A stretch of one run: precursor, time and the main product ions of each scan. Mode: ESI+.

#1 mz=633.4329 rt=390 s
```text
633.4320; 100%
631.4144; 20%
435.3170; 7%
356.2844; 8%
355.2755; 7%
321.1650; 10%
317.1669; 16%
293.2191; 9%
263.1660; 8%
246.1228; 7%
157.0938; 8%
135.0867; 6%
121.0963; 8%
121.0694; 7%
```

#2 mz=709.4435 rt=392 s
```text
707.6113; 3%
707.4901; 100%
707.4244; 8%
706.4352; 4%
521.3374; 6%
311.2539; 4%
229.1417; 4%
211.0926; 4%
193.1184; 3%
185.0976; 3%
184.0791; 5%
159.1140; 3%
155.0100; 3%
121.1028; 3%
```

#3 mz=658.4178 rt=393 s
```text
658.4180; 100%
656.4291; 17%
655.4506; 36%
621.4029; 15%
473.3576; 27%
471.3481; 18%
469.3243; 23%
423.3246; 15%
387.2311; 17%
355.2823; 23%
317.1649; 18%
213.1002; 18%
171.1025; 17%
167.1047; 34%
```

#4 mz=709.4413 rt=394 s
```text
709.4426; 22%
707.4899; 100%
706.4811; 5%
706.4141; 5%
528.4312; 11%
525.3126; 7%
511.4300; 7%
510.4127; 7%
484.2291; 5%
437.2097; 5%
365.1566; 6%
227.1235; 5%
205.1214; 6%
151.1151; 6%
```

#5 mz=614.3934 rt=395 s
```text
614.3938; 100%
612.4293; 5%
612.4091; 5%
611.3295; 4%
594.3828; 5%
552.3460; 4%
451.3257; 5%
435.3239; 5%
410.3178; 4%
325.2059; 6%
193.1196; 4%
191.1084; 5%
149.1367; 4%
133.0952; 5%
```

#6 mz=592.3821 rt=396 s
```text
592.3817; 100%
590.3718; 6%
589.4056; 13%
589.3874; 7%
552.3376; 3%
551.3319; 8%
463.3313; 3%
451.2521; 3%
435.3287; 4%
347.1838; 3%
267.1527; 4%
181.1207; 3%
124.0819; 3%
107.0841; 3%
```

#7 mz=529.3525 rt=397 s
```text
527.3671; 52%
527.3484; 58%
451.3260; 48%
261.1419; 62%
201.1237; 51%
191.1792; 57%
175.1207; 86%
174.1411; 49%
173.1292; 62%
163.0758; 51%
161.1324; 81%
159.1156; 89%
121.1015; 100%
109.1011; 59%
```

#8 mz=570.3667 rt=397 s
```text
570.3656; 100%
568.4390; 4%
568.3787; 3%
567.3917; 5%
567.3602; 3%
514.3052; 2%
367.2614; 3%
261.1099; 3%
207.1047; 3%
179.1057; 3%
161.0962; 3%
135.1154; 2%
133.1001; 2%
123.1148; 3%
```

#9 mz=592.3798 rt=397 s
```text
592.3817; 100%
590.3970; 25%
589.4044; 20%
589.3427; 11%
573.4099; 11%
553.3423; 18%
552.3305; 12%
551.3420; 25%
433.3052; 11%
319.1792; 11%
311.2856; 12%
311.2562; 22%
267.1501; 16%
250.1153; 12%
```

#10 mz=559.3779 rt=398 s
```text
559.3798; 100%
557.3815; 8%
557.3676; 17%
557.3496; 13%
419.2187; 9%
403.2515; 8%
367.2290; 8%
351.2293; 9%
311.2512; 9%
233.1156; 9%
227.1314; 11%
171.1180; 8%
146.8918; 8%
125.0950; 14%
```

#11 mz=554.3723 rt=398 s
```text
554.3679; 100%
552.4017; 7%
552.3499; 13%
551.3892; 13%
551.3459; 19%
551.3011; 7%
537.3809; 8%
358.1917; 8%
347.2575; 9%
265.1308; 7%
234.0861; 7%
227.1286; 7%
177.1146; 9%
161.2070; 7%
```

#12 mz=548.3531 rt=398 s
```text
548.3538; 100%
546.3484; 8%
545.4586; 2%
545.3428; 8%
527.3674; 2%
407.2577; 2%
311.2536; 2%
289.1506; 2%
261.1138; 2%
249.1489; 2%
189.0923; 2%
179.1388; 2%
171.0992; 2%
125.0945; 2%
```

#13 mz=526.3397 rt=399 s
```text
526.3403; 100%
524.4029; 2%
524.3372; 3%
523.4054; 2%
523.3584; 3%
522.3578; 2%
509.3934; 3%
465.3359; 3%
433.3690; 3%
393.3696; 2%
387.2538; 4%
330.2096; 3%
209.1203; 3%
133.0870; 3%
```

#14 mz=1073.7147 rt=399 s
```text
1073.7134; 100%
1071.6223; 15%
679.3975; 14%
601.3549; 12%
567.2996; 16%
563.3244; 13%
548.3454; 16%
533.3354; 14%
450.0762; 12%
429.3548; 13%
277.0237; 12%
217.1656; 12%
184.1054; 12%
95.0911; 12%
```

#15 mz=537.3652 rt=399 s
```text
537.3612; 95%
535.3526; 100%
534.8258; 37%
534.3896; 31%
495.3412; 25%
460.2702; 23%
379.2250; 27%
375.1910; 36%
374.6520; 23%
315.1608; 22%
311.2552; 29%
249.1618; 20%
191.1815; 24%
172.1124; 20%
```

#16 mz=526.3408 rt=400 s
```text
526.3406; 100%
524.4120; 2%
524.3495; 2%
524.3183; 2%
523.3542; 3%
438.3045; 2%
388.1934; 2%
387.2351; 2%
344.2220; 2%
335.2624; 2%
314.2794; 2%
233.1199; 2%
191.1847; 2%
175.1073; 2%
```

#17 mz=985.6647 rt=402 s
```text
985.6643; 100%
983.6232; 4%
982.6235; 3%
663.4249; 5%
653.4567; 3%
531.3682; 3%
512.3588; 4%
503.2093; 3%
499.2994; 3%
263.1447; 3%
221.1901; 3%
217.1513; 3%
183.1169; 4%
145.1066; 3%
```

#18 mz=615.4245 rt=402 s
```text
615.4203; 100%
613.4052; 24%
475.2534; 13%
347.2204; 11%
347.1463; 16%
203.1271; 13%
197.0995; 12%
173.1028; 12%
167.0994; 16%
157.0982; 13%
155.0785; 13%
145.1045; 16%
133.1029; 20%
105.0681; 12%
```

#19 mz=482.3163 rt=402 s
```text
482.3152; 100%
480.3255; 4%
479.3368; 4%
449.3423; 3%
407.3257; 2%
341.1999; 2%
241.1952; 2%
189.1568; 2%
187.1493; 3%
181.0830; 2%
151.1084; 2%
149.1293; 2%
123.0804; 2%
119.0853; 2%
```

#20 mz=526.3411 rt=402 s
```text
526.3344; 100%
524.3422; 16%
523.3743; 15%
523.3431; 27%
505.3795; 16%
491.3526; 13%
489.2832; 13%
337.2760; 14%
313.2149; 21%
209.1190; 31%
191.1846; 13%
163.1247; 12%
145.1090; 12%
109.1030; 16%
```

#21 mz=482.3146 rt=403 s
```text
482.3151; 100%
480.3335; 2%
479.3271; 3%
449.3385; 2%
427.3301; 2%
357.2343; 2%
269.2277; 2%
263.1700; 3%
197.0909; 2%
187.1480; 2%
151.1098; 5%
149.0952; 2%
121.0970; 2%
119.0829; 2%
```

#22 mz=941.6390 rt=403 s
```text
941.6382; 100%
939.5932; 3%
937.5877; 3%
701.4085; 2%
615.4142; 3%
549.3483; 2%
533.2850; 2%
489.3128; 2%
389.2253; 2%
351.2046; 2%
349.2176; 2%
189.1661; 2%
189.1194; 3%
179.0655; 2%
```

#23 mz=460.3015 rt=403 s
```text
460.3016; 100%
457.3674; 2%
457.3349; 3%
457.3076; 2%
443.3367; 2%
421.2561; 2%
420.3039; 2%
374.7714; 2%
315.2350; 3%
251.0888; 2%
210.1324; 2%
193.1192; 2%
123.1127; 2%
109.0966; 2%
```

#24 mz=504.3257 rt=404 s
```text
504.3279; 100%
502.3694; 21%
502.3011; 13%
485.3382; 10%
408.2856; 9%
367.2836; 11%
339.2226; 14%
320.2361; 9%
293.2040; 12%
233.1172; 16%
201.1537; 9%
169.1101; 9%
163.1078; 9%
151.1148; 10%
```

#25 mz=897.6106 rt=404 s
```text
897.6113; 100%
895.5224; 2%
894.6121; 2%
894.5486; 1%
893.5412; 1%
605.3500; 1%
564.3467; 2%
515.2877; 1%
481.3274; 2%
477.2823; 1%
448.4830; 1%
355.2804; 1%
251.1832; 1%
184.0794; 1%
```

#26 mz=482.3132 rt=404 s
```text
482.3155; 100%
480.3409; 10%
479.3433; 11%
465.3621; 7%
357.2335; 7%
337.1783; 5%
329.2079; 5%
301.2335; 6%
185.0833; 5%
183.1139; 5%
159.9066; 5%
135.0820; 5%
133.1001; 6%
95.0503; 5%
```

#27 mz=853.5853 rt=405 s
```text
853.5840; 100%
851.5827; 1%
851.5330; 3%
850.5344; 3%
849.5140; 1%
697.4747; 1%
529.3431; 1%
525.3295; 1%
467.3057; 1%
448.3230; 1%
375.2080; 1%
227.1222; 1%
115.9316; 1%
95.0852; 1%
```

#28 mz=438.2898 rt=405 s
```text
438.2867; 100%
436.3046; 7%
435.3058; 3%
381.3438; 3%
321.1048; 3%
229.2072; 2%
213.7537; 2%
189.0211; 2%
180.9302; 2%
163.1693; 2%
157.1045; 2%
145.0968; 3%
105.9154; 2%
102.0650; 2%
```

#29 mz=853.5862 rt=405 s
```text
853.5853; 100%
851.6371; 1%
851.5345; 2%
850.3553; 1%
617.2579; 1%
597.2642; 1%
587.4258; 1%
587.3172; 1%
579.3643; 1%
475.3053; 1%
383.2143; 1%
211.0888; 1%
209.1225; 1%
183.0905; 1%
```

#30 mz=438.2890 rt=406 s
```text
438.2871; 100%
435.3091; 5%
435.2739; 5%
400.4770; 3%
390.1468; 3%
381.2705; 3%
227.1830; 3%
199.1594; 3%
189.1626; 3%
180.9331; 2%
137.1282; 3%
135.1168; 3%
110.1001; 4%
95.0858; 3%
```

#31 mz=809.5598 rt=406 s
```text
809.5588; 100%
807.5555; 2%
807.4959; 1%
807.4243; 1%
806.5894; 2%
806.5277; 1%
581.3430; 1%
496.3412; 1%
493.3437; 1%
365.2385; 1%
333.2143; 1%
184.0732; 6%
166.0583; 1%
161.0892; 1%
```

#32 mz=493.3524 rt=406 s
```text
493.3497; 100%
491.3290; 42%
490.3285; 19%
475.3636; 15%
435.3462; 15%
418.1931; 15%
244.1740; 16%
194.1099; 14%
186.1347; 14%
174.1114; 15%
168.0878; 14%
160.1207; 14%
107.0885; 16%
83.9549; 16%
```

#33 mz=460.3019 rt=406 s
```text
460.3014; 100%
457.3558; 20%
457.3258; 30%
443.3455; 26%
441.3279; 19%
415.3586; 22%
289.1780; 19%
285.2414; 18%
239.1418; 15%
231.1204; 21%
213.1140; 16%
167.0762; 16%
154.0895; 21%
153.0909; 51%
```

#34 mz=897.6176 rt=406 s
```text
897.6127; 100%
895.5256; 13%
894.5818; 16%
894.5242; 20%
893.5828; 19%
773.4521; 14%
569.3617; 16%
457.2970; 15%
371.2426; 13%
366.1455; 13%
261.1443; 15%
184.0727; 25%
163.1136; 25%
151.0685; 13%
```

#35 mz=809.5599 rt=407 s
```text
809.5598; 100%
807.5168; 1%
806.5495; 1%
681.4418; 1%
611.2406; 1%
539.2501; 1%
510.3127; 1%
409.2307; 1%
383.2921; 1%
367.2351; 1%
306.1509; 1%
184.0736; 5%
147.0821; 1%
74.0278; 1%
```

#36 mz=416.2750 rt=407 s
```text
416.2775; 100%
414.3383; 28%
413.2600; 12%
365.3354; 11%
319.2174; 15%
291.2045; 11%
281.2197; 12%
261.2278; 11%
224.1423; 11%
198.0833; 11%
180.1129; 11%
161.1337; 17%
149.0638; 12%
137.1025; 12%
```

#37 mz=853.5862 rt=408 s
```text
853.5836; 100%
851.5531; 7%
851.5152; 12%
850.5211; 7%
849.5253; 6%
663.5082; 5%
529.3622; 6%
467.3605; 5%
465.3276; 7%
383.2200; 5%
227.1303; 7%
184.0759; 9%
171.0993; 6%
167.1145; 5%
```

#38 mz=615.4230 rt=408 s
```text
615.4203; 100%
613.3974; 49%
613.3510; 16%
612.4139; 19%
612.4062; 16%
345.2054; 16%
343.1933; 21%
317.1767; 24%
277.2126; 22%
275.1595; 15%
191.1075; 27%
161.1261; 24%
161.0963; 17%
127.1114; 17%
```

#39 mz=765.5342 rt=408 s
```text
765.5329; 100%
763.4958; 1%
249.1448; 1%
184.0712; 1%
```

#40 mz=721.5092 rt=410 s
```text
721.5090; 100%
719.4889; 1%
719.4452; 1%
466.3407; 1%
465.3330; 1%
```

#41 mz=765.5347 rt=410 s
```text
765.5356; 100%
763.4859; 3%
763.4190; 3%
751.5245; 2%
491.3226; 3%
443.2779; 2%
363.2208; 2%
333.0989; 2%
277.1495; 3%
255.1737; 2%
251.1737; 3%
247.0999; 2%
227.1298; 3%
226.8180; 2%
```

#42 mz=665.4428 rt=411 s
```text
665.4385; 100%
663.4415; 22%
662.4315; 10%
647.4305; 13%
621.4248; 9%
547.3560; 13%
493.3690; 7%
477.3304; 14%
295.2527; 7%
214.1325; 8%
205.0878; 8%
184.0743; 15%
114.9620; 7%
109.0803; 10%
```

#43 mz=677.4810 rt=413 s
```text
677.4791; 100%
675.4573; 7%
674.4911; 2%
663.4430; 2%
613.4109; 2%
538.3761; 2%
365.1337; 2%
349.2681; 5%
347.2721; 2%
319.1449; 2%
318.1759; 2%
238.1036; 2%
176.1190; 2%
145.1029; 2%
```

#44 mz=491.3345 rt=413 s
```text
491.3389; 100%
489.3611; 19%
489.3089; 17%
475.3372; 21%
445.2847; 18%
313.2684; 14%
283.2388; 17%
239.1387; 14%
227.1775; 14%
183.0845; 14%
153.1308; 14%
125.1050; 14%
107.0852; 17%
97.0675; 14%
```

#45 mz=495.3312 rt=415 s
```text
495.3293; 100%
493.4976; 11%
493.3463; 41%
479.3940; 11%
295.1329; 12%
198.0724; 11%
165.0700; 12%
147.0799; 11%
143.0827; 12%
143.0375; 12%
133.0998; 12%
95.0860; 11%
93.0643; 11%
47.0154; 11%
```

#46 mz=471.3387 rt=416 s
```text
469.3387; 54%
469.3099; 50%
239.1789; 36%
226.1324; 35%
181.1579; 39%
168.1472; 35%
165.0903; 57%
161.1339; 83%
157.0907; 36%
147.1154; 68%
133.1016; 100%
123.1179; 37%
121.1031; 36%
109.1155; 36%
```

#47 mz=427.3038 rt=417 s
```text
425.2867; 100%
```

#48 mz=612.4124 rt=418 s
```text
612.4114; 100%
610.4036; 7%
609.3934; 17%
595.4145; 6%
545.4024; 6%
431.2953; 5%
429.3304; 5%
425.3342; 8%
317.1765; 6%
279.1627; 6%
204.1429; 7%
203.0513; 8%
159.1232; 8%
145.1089; 6%
```

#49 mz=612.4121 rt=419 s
```text
612.4129; 100%
610.4200; 11%
610.3547; 7%
609.4039; 7%
437.3379; 5%
319.2315; 6%
317.1719; 11%
315.1577; 8%
289.1540; 5%
231.2105; 5%
203.0471; 11%
157.1104; 6%
121.0963; 5%
109.1010; 6%
```

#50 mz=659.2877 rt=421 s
```text
659.2874; 100%
657.4440; 28%
656.4525; 11%
655.4685; 11%
545.3392; 12%
443.2771; 11%
361.2061; 12%
347.1634; 21%
336.1826; 11%
333.1692; 12%
195.0946; 11%
189.1553; 18%
149.1293; 14%
149.0945; 12%
```

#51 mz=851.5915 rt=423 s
```text
851.6010; 100%
849.5443; 16%
831.5344; 10%
665.4478; 8%
546.3220; 8%
513.3245; 8%
369.3446; 8%
365.1378; 9%
331.1866; 9%
319.2005; 8%
277.2193; 9%
184.0737; 8%
145.1027; 8%
123.0495; 8%
```

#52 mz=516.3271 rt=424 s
```text
516.3286; 100%
514.3599; 20%
513.3566; 20%
498.3324; 9%
470.3849; 10%
394.2896; 10%
367.2917; 9%
361.2425; 9%
347.2654; 10%
316.1611; 9%
312.2698; 10%
239.2372; 9%
213.0801; 9%
153.0546; 9%
```

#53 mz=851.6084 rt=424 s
```text
851.6047; 100%
849.5648; 6%
849.5220; 5%
848.5611; 4%
848.5115; 4%
682.4390; 5%
509.3592; 4%
503.2985; 5%
405.2891; 5%
327.1984; 4%
280.1305; 4%
277.1929; 4%
227.1206; 4%
211.1401; 4%
```

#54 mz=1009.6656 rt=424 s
```text
1009.6665; 100%
1007.6653; 21%
1006.6000; 15%
1005.5732; 12%
727.4019; 18%
607.2654; 13%
524.3491; 14%
521.3610; 16%
503.2836; 16%
351.1441; 13%
229.1263; 19%
211.0878; 15%
177.0571; 13%
109.1009; 14%
```

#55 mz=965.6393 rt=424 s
```text
965.6396; 100%
962.6674; 5%
961.6464; 4%
961.5443; 4%
910.9780; 4%
523.3633; 4%
503.3431; 4%
495.3258; 5%
370.2357; 4%
365.1418; 4%
316.1894; 4%
307.2131; 4%
305.0179; 4%
171.0968; 4%
```

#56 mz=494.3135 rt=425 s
```text
494.3172; 100%
492.3376; 14%
491.3422; 20%
389.2362; 6%
381.2896; 7%
328.2927; 7%
319.2257; 8%
285.1951; 6%
233.1044; 6%
225.0721; 6%
205.1267; 8%
183.0578; 8%
158.9679; 6%
93.0686; 9%
```

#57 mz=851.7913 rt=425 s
```text
851.7919; 100%
849.7188; 8%
848.7455; 5%
809.2032; 5%
663.5817; 4%
571.5033; 4%
531.4489; 4%
485.4044; 4%
357.2493; 4%
351.2816; 5%
336.2954; 4%
250.2008; 5%
153.1221; 6%
109.1036; 4%
```

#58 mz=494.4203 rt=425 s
```text
494.4230; 100%
492.5594; 13%
492.4445; 30%
491.4404; 47%
475.4361; 14%
447.3995; 15%
423.3932; 17%
336.3720; 15%
319.3018; 12%
313.3309; 11%
201.1974; 13%
187.0768; 12%
183.0992; 17%
123.1091; 11%
```

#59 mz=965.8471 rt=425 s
```text
965.8477; 100%
963.8102; 12%
962.8488; 9%
962.7750; 13%
623.5534; 9%
566.5319; 11%
521.4579; 11%
495.4578; 12%
423.4016; 15%
362.2925; 8%
331.2274; 8%
266.2320; 8%
217.1278; 12%
123.1069; 11%
```

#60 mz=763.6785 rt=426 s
```text
763.6827; 100%
761.6813; 21%
761.6499; 32%
760.6367; 13%
759.7023; 11%
759.6164; 11%
718.6653; 10%
649.5569; 10%
438.4539; 10%
423.3874; 11%
391.3750; 11%
365.2173; 13%
349.3477; 11%
109.1216; 11%
```

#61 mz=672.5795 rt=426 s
```text
672.5779; 100%
670.6143; 17%
670.5729; 14%
669.6241; 20%
669.5891; 19%
669.5487; 15%
653.5723; 11%
483.4174; 10%
401.3117; 11%
333.2491; 11%
317.2414; 10%
275.2200; 11%
263.9332; 10%
203.1490; 13%
```

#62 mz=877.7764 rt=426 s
```text
877.7744; 100%
875.8052; 6%
875.7507; 10%
595.4425; 4%
561.4566; 4%
491.4374; 4%
363.3604; 4%
353.2973; 4%
349.2770; 3%
249.1640; 3%
201.1718; 4%
161.0876; 3%
153.1258; 3%
111.1403; 4%
```

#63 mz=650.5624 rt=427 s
```text
650.5617; 100%
648.6149; 14%
648.5765; 34%
647.5725; 24%
647.4911; 10%
489.4164; 7%
461.4115; 7%
395.3781; 7%
350.2549; 8%
337.2752; 7%
313.3416; 7%
267.2151; 7%
226.9892; 8%
189.1269; 10%
```

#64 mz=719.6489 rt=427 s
```text
719.6471; 100%
717.6307; 49%
717.5814; 22%
716.6555; 16%
716.6188; 18%
716.5405; 11%
485.3888; 11%
419.3207; 11%
417.3164; 16%
401.3127; 25%
229.1134; 11%
205.1585; 16%
167.1404; 18%
93.0919; 12%
```

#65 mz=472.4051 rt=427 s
```text
470.4409; 90%
469.4434; 100%
465.2726; 45%
455.4313; 53%
391.3590; 46%
347.3317; 84%
328.3705; 49%
321.3076; 45%
313.3402; 47%
305.2432; 46%
199.1341; 96%
167.1430; 74%
143.1014; 76%
109.1233; 45%
```

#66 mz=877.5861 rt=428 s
```text
877.5857; 100%
875.6313; 3%
875.5444; 4%
874.5637; 6%
833.5420; 5%
817.5032; 3%
687.4767; 3%
595.3232; 7%
467.2974; 3%
403.2292; 3%
353.1848; 4%
283.0118; 4%
184.0724; 3%
157.1005; 3%
```

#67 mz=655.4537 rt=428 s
```text
655.4491; 100%
653.4462; 26%
653.4405; 15%
652.4761; 9%
637.4315; 9%
553.3578; 7%
511.3351; 9%
493.3405; 9%
440.3605; 8%
291.1966; 9%
283.2520; 9%
177.1248; 7%
159.1211; 10%
156.1286; 8%
```

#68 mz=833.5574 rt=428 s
```text
833.5577; 100%
831.5445; 5%
830.5861; 2%
633.3759; 2%
561.3805; 2%
551.3065; 3%
509.3471; 3%
507.3370; 3%
274.2113; 2%
259.1652; 3%
184.0738; 3%
165.0901; 3%
149.1049; 2%
100.9412; 2%
```

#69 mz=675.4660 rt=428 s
```text
675.4593; 100%
673.4586; 30%
673.4432; 14%
673.4289; 20%
641.9418; 21%
632.4719; 12%
419.2246; 18%
402.2332; 12%
401.2352; 14%
317.1622; 10%
212.9667; 11%
184.0774; 11%
175.1071; 15%
163.1552; 10%
```

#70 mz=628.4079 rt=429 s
```text
628.4077; 100%
626.4229; 19%
625.3925; 12%
561.3457; 8%
440.3498; 9%
437.3333; 16%
421.3551; 10%
421.3051; 9%
393.3224; 9%
333.2637; 11%
333.1607; 8%
319.2264; 12%
283.2685; 9%
227.1283; 11%
```

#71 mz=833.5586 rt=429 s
```text
833.5557; 100%
831.5830; 4%
831.5338; 4%
830.5781; 5%
577.3169; 3%
573.5039; 3%
551.3159; 4%
529.3569; 3%
489.3097; 3%
475.3177; 5%
184.0728; 4%
163.1464; 4%
155.1401; 3%
120.0896; 3%
```

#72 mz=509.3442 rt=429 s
```text
509.3446; 100%
507.3683; 26%
313.2726; 12%
282.2740; 10%
204.0036; 9%
199.0273; 9%
198.0844; 9%
197.0763; 25%
187.1450; 9%
183.1435; 13%
178.1725; 9%
151.0805; 10%
113.0995; 10%
106.9144; 9%
```

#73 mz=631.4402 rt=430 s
```text
631.4356; 100%
629.4149; 32%
628.9136; 12%
628.4070; 19%
447.2935; 7%
389.2484; 7%
388.1850; 6%
375.1924; 6%
333.2139; 8%
333.1769; 7%
297.2248; 7%
188.9391; 6%
187.1096; 7%
133.0972; 7%
```

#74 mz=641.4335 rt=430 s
```text
641.4342; 100%
639.4523; 27%
638.4101; 5%
606.8919; 7%
606.3892; 8%
503.3200; 4%
454.3435; 5%
451.3319; 4%
389.2317; 4%
345.1972; 5%
333.1719; 4%
231.1773; 5%
151.0732; 5%
109.0986; 4%
```

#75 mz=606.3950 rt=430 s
```text
606.3953; 100%
604.4156; 14%
604.3958; 8%
603.4372; 24%
603.3994; 19%
590.6848; 6%
549.3749; 7%
393.3024; 8%
365.1284; 7%
308.2346; 7%
293.1786; 8%
291.1930; 8%
183.0977; 7%
131.0838; 8%
```

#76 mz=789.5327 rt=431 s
```text
789.5318; 100%
787.5438; 4%
787.4930; 6%
786.5460; 8%
786.0620; 8%
785.4508; 3%
576.3856; 3%
519.2919; 3%
507.2843; 7%
421.3417; 3%
299.1526; 3%
236.1416; 3%
187.1151; 4%
184.0725; 8%
```

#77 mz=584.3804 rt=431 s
```text
584.3832; 100%
582.4561; 7%
582.4208; 12%
582.3845; 7%
581.3855; 10%
376.3666; 5%
319.3044; 5%
317.1708; 6%
307.2084; 5%
261.1417; 8%
256.2794; 6%
246.1258; 6%
232.1336; 6%
175.1149; 5%
```

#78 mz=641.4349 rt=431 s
```text
641.4348; 100%
639.4454; 12%
638.4620; 6%
638.4339; 4%
625.4404; 5%
606.8957; 5%
606.3948; 4%
498.3272; 4%
453.3313; 5%
419.3402; 5%
345.1961; 4%
227.1258; 4%
217.1583; 4%
197.0803; 4%
```

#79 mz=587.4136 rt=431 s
```text
587.4106; 100%
585.8869; 10%
585.3862; 18%
584.8775; 40%
584.3839; 28%
529.3374; 8%
521.3584; 10%
487.2920; 7%
401.2488; 14%
347.2346; 10%
317.1750; 9%
315.1644; 8%
264.1570; 7%
261.1483; 9%
```

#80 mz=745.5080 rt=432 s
```text
745.5049; 100%
743.4987; 15%
742.4032; 4%
741.4960; 6%
490.3255; 5%
463.2592; 4%
433.2294; 6%
401.2315; 5%
398.6998; 4%
313.2697; 4%
277.1385; 5%
245.0352; 4%
227.1888; 4%
123.0846; 4%
```

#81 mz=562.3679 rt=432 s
```text
562.3693; 100%
560.4175; 27%
560.1181; 5%
559.4075; 22%
513.3488; 6%
417.3839; 5%
375.2527; 5%
347.2509; 5%
337.2405; 5%
262.1477; 6%
261.1474; 15%
249.1505; 6%
207.0999; 8%
145.1011; 6%
```

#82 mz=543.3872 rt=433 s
```text
543.3845; 100%
541.8242; 7%
541.3561; 13%
540.8486; 21%
508.4275; 7%
505.2735; 7%
487.3185; 8%
333.2399; 9%
257.0345; 9%
234.1170; 9%
233.1167; 12%
217.1364; 7%
189.1388; 7%
105.0756; 7%
```

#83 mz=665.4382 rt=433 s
```text
665.4361; 100%
663.4349; 27%
662.4554; 15%
648.4211; 7%
647.4011; 13%
551.3597; 7%
477.3440; 13%
401.2329; 8%
361.2004; 12%
267.1559; 9%
265.1320; 7%
162.1372; 7%
159.1106; 10%
95.0465; 8%
```

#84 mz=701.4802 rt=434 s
```text
701.4732; 100%
699.4698; 21%
699.4506; 31%
698.4921; 11%
513.3217; 11%
403.2360; 15%
377.2697; 13%
365.1339; 11%
361.2386; 11%
333.1705; 13%
329.1396; 12%
277.1480; 12%
271.1282; 10%
107.0872; 13%
```

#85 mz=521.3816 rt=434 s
```text
521.3798; 100%
519.3578; 79%
519.3174; 31%
518.8460; 24%
518.3373; 20%
505.3679; 15%
504.5701; 18%
474.1395; 17%
450.7094; 15%
410.4341; 17%
241.1137; 15%
177.1655; 19%
147.0435; 15%
129.0791; 15%
```

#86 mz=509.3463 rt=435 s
```text
509.3486; 100%
507.3648; 62%
507.3290; 33%
506.3592; 16%
445.3355; 12%
343.2501; 17%
327.2446; 22%
319.2215; 29%
257.2384; 15%
207.1487; 13%
203.1793; 12%
191.1897; 13%
133.1041; 19%
119.0828; 13%
```

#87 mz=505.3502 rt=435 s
```text
505.3450; 100%
503.3596; 17%
503.3291; 11%
321.2402; 10%
290.2065; 10%
276.1143; 11%
233.1154; 15%
225.1034; 10%
217.1949; 11%
195.0666; 10%
165.0956; 11%
137.1303; 11%
129.0683; 12%
108.0957; 10%
```

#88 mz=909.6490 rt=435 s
```text
909.6466; 100%
907.5715; 4%
906.6298; 4%
906.5742; 3%
906.5356; 5%
631.4277; 3%
553.3801; 4%
522.3622; 4%
521.3474; 3%
506.3462; 3%
481.3516; 5%
417.2497; 3%
225.1205; 5%
184.0775; 4%
```

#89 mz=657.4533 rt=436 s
```text
657.4496; 100%
655.4487; 18%
654.4775; 14%
527.4098; 11%
415.2352; 11%
387.2101; 17%
373.2331; 12%
361.2052; 19%
333.1598; 27%
317.1719; 11%
217.0865; 18%
211.1407; 11%
207.0767; 13%
161.1278; 13%
```

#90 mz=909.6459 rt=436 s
```text
909.6449; 100%
907.5862; 4%
906.7468; 2%
615.3461; 3%
563.3717; 3%
555.3186; 3%
522.3511; 2%
521.3309; 4%
510.3775; 3%
509.3454; 4%
507.3608; 2%
506.3561; 3%
421.2861; 3%
411.3144; 3%
```

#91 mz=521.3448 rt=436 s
```text
521.3475; 100%
519.3602; 50%
519.2553; 18%
518.8520; 16%
518.3882; 13%
479.2572; 15%
395.3198; 15%
393.3021; 13%
313.2738; 18%
291.1486; 13%
211.0935; 31%
210.0795; 19%
209.0793; 68%
95.0871; 20%
```

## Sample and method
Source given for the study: Homo sapiens
Acquired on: maXis
Preparation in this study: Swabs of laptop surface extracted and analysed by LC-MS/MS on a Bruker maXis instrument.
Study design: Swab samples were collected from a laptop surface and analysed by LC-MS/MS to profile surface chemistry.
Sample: material: laptop surface swab; setting: laptop surface; reinjection: yes
Title: laptop v3
Tags: Laptop
